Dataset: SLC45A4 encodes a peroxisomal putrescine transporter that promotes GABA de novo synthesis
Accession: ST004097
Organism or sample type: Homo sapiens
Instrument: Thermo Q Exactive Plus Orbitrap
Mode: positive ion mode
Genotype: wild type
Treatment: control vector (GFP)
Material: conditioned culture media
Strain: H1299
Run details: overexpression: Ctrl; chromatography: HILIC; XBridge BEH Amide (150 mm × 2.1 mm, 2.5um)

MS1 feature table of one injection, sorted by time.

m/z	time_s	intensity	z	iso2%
145.134	419	4.8e4	-	-
229.987	419	7.2e4	-	-
165.076	421	5.0e4	-	-
185.081	421	4.9e4	-	-
128.071	421	4.6e4	-	-
168.063	421	4.5e4	-	-
227.992	421	1.6e5	-	-
160.097	422	5.7e4	-	-
172.133	422	4.5e4	-	-
163.907	423	5.0e4	-	-
197.090	424	7.2e4	-	-
220.118	424	4.6e4	-	-
130.061	424	1.1e5	-	-
574.912	425	5.8e4	-	-
169.002	425	5.3e4	-	-
200.968	425	6.9e4	-	-
230.917	425	5.6e4	-	-
430.265	426	4.5e4	-	-
113.035	426	4.9e4	-	-
180.049	427	4.7e4	-	-
166.098	427	5.7e4	-	-
155.076	427	4.8e4	-	-
209.173	427	4.5e4	-	-
178.023	428	5.1e4	-	-
540.331	428	4.9e4	-	-
186.953	428	6.1e4	-	-
347.095	430	1.5e5	-	-
76.040	430	6.1e4	-	-
284.814	430	5.9e4	-	-
207.018	430	1.1e5	-	-
591.938	430	7.7e4	-	-
234.170	431	1.3e5	-	-
208.935	431	1.1e5	-	-
264.061	431	7.9e4	-	-
232.023	431	5.9e4	-	-
369.077	431	5.5e4	-	-
214.984	432	9.3e4	-	-
82.053	434	4.9e4	-	-
591.938	434	4.7e4	-	-
158.068	436	4.7e4	-	-
138.030	437	4.8e4	-	-
244.094	438	1.9e5	-	-
505.024	438	4.9e4	-	-
287.100	439	5.1e4	-	-
233.005	441	4.5e4	-	-
269.016	442	1.3e5	-	-
385.091	442	8.7e4	-	-
249.050	443	1.3e5	-	-
226.034	443	5.4e4	-	-
232.047	444	4.4e4	-	-
274.274	445	7.8e4	-	-
205.033	446	4.9e4	-	-
174.149	446	4.5e4	-	-
333.022	448	5.0e4	-	-
362.226	448	2.2e5	1	-
399.250	448	1.1e5	-	-
330.958	448	7.4e4	-	-
680.479	448	4.7e4	-	-
278.132	448	4.7e4	-	-
564.360	449	4.8e4	-	-
147.133	450	2.1e5	-	-
459.017	450	1.0e5	-	-
147.022	450	6.9e4	-	-
227.089	450	5.0e4	-	-
116.090	450	4.9e4	-	-
222.113	450	4.7e4	-	-
159.113	450	4.6e4	-	-
188.036	450	7.7e4	-	-
207.159	450	6.0e4	-	-
182.139	450	4.8e4	-	-
220.118	450	5.3e4	-	-
152.032	451	2.0e5	-	-
170.056	451	5.8e4	-	-
159.970	451	5.0e4	-	-
315.128	451	9.6e4	-	-
354.114	451	9.1e4	-	-
149.083	451	8.5e4	-	-
154.102	451	7.1e4	-	-
378.093	451	6.6e4	-	-
153.206	451	5.4e4	-	-
293.146	451	4.8e4	-	-
264.145	452	5.0e4	-	-
331.093	452	4.9e4	-	-
263.018	452	6.9e4	-	-
268.984	452	5.4e4	-	-
119.086	452	5.0e4	-	-
474.987	452	4.8e4	-	-
174.149	452	4.6e4	-	-
306.940	452	4.6e4	-	-
290.966	452	2.7e5	-	-
205.130	452	1.7e5	-	-
437.035	452	1.5e5	-	-
371.047	452	1.0e5	-	-
252.171	452	6.4e4	-	-
514.979	452	6.3e4	-	-
438.380	452	6.0e4	-	-
379.032	452	5.7e4	-	-
628.383	452	5.6e4	-	-
204.102	452	5.0e4	-	-
302.197	452	4.7e4	-	-
246.976	452	4.7e4	-	-
680.443	452	4.7e4	-	-
287.100	452	4.4e4	-	-
252.096	453	6.6e4	-	-
194.154	453	5.8e4	-	-
244.023	453	4.5e4	-	-
102.075	453	6.9e4	-	-
129.066	453	6.4e4	-	-
153.103	453	4.9e4	-	-
85.048	453	2.4e5	-	-
151.048	453	2.4e5	-	-
131.047	453	1.1e5	-	-
172.080	453	8.1e4	-	-
273.044	453	5.6e4	-	-
140.057	453	5.1e4	-	-
123.100	453	4.8e4	-	-
146.118	454	1.2e5	-	-
253.045	454	7.2e4	-	-
138.066	454	5.0e4	-	-
349.066	454	6.2e4	-	-
208.134	454	4.4e4	-	-
342.213	454	4.7e4	-	-
359.092	455	1.6e5	-	-
203.223	455	6.7e4	-	-
207.014	455	6.3e4	-	-
393.104	455	4.9e4	-	-
386.239	455	4.6e4	-	-
185.081	455	4.5e4	-	-
147.021	455	1.6e5	-	-
284.999	455	4.7e4	-	-
192.044	455	7.4e4	-	-
200.201	455	5.2e4	-	-
203.092	455	4.7e4	-	-
394.353	456	5.8e4	-	-
157.050	456	5.5e4	-	-
131.056	456	5.4e4	-	-
154.123	456	4.6e4	-	-
335.182	456	8.0e4	-	-
310.222	456	6.4e4	-	-
459.304	456	5.3e4	-	-
181.134	456	4.8e4	-	-
116.082	457	4.9e4	-	-
540.331	457	5.8e4	-	-
208.134	457	4.4e4	-	-
402.212	458	4.4e4	-	-
179.118	461	4.7e4	-	-
460.276	462	4.5e4	-	-
89.055	463	4.7e4	-	-
147.134	464	5.9e4	-	-
150.014	464	4.9e4	-	-
147.020	465	5.3e4	-	-
591.938	466	4.6e4	-	-
160.133	468	5.3e4	-	-
134.064	471	1.3e5	-	-
276.950	471	6.3e4	-	-
289.293	471	4.8e4	-	-
155.043	472	2.0e5	-	-
116.035	472	7.0e4	-	-
87.056	473	2.0e5	-	-
163.983	474	5.0e4	-	-
287.100	475	5.3e4	-	-
296.101	476	5.6e4	-	-
254.005	477	1.7e5	-	-
233.005	478	5.2e4	-	-
258.110	480	1.9e5	1	-
227.068	485	1.4e5	-	-
269.016	485	1.4e5	-	-
259.105	485	4.5e4	-	-
225.052	485	1.6e5	-	-
232.023	485	5.5e4	-	-
242.079	487	2.1e5	-	-
182.123	487	9.2e4	-	-
230.989	489	1.2e5	-	-
160.062	489	5.0e4	-	-
182.978	490	2.4e5	-	-
247.885	493	4.5e4	-	-
169.170	498	4.5e4	-	-
562.344	499	8.6e4	-	-
628.885	499	4.5e4	-	-
496.304	500	6.4e4	-	-
606.370	500	8.4e4	2	-
650.396	500	7.1e4	-	-
564.360	500	4.9e4	-	-
672.409	500	5.1e4	-	-
584.859	500	4.8e4	-	-
241.116	501	5.5e4	-	-
177.039	501	8.4e4	-	-
584.357	501	7.7e4	-	-
628.383	501	7.3e4	-	-
323.197	502	4.5e4	-	-
540.331	503	7.1e4	2	-
399.178	503	5.1e4	-	-
266.174	504	4.6e4	-	-
322.213	505	5.2e4	-	-
350.327	505	4.4e4	-	-
297.058	506	2.0e5	-	-
319.040	506	7.0e4	-	-
451.289	506	4.6e4	-	-
205.033	506	5.6e4	-	-
232.047	507	4.9e4	-	-
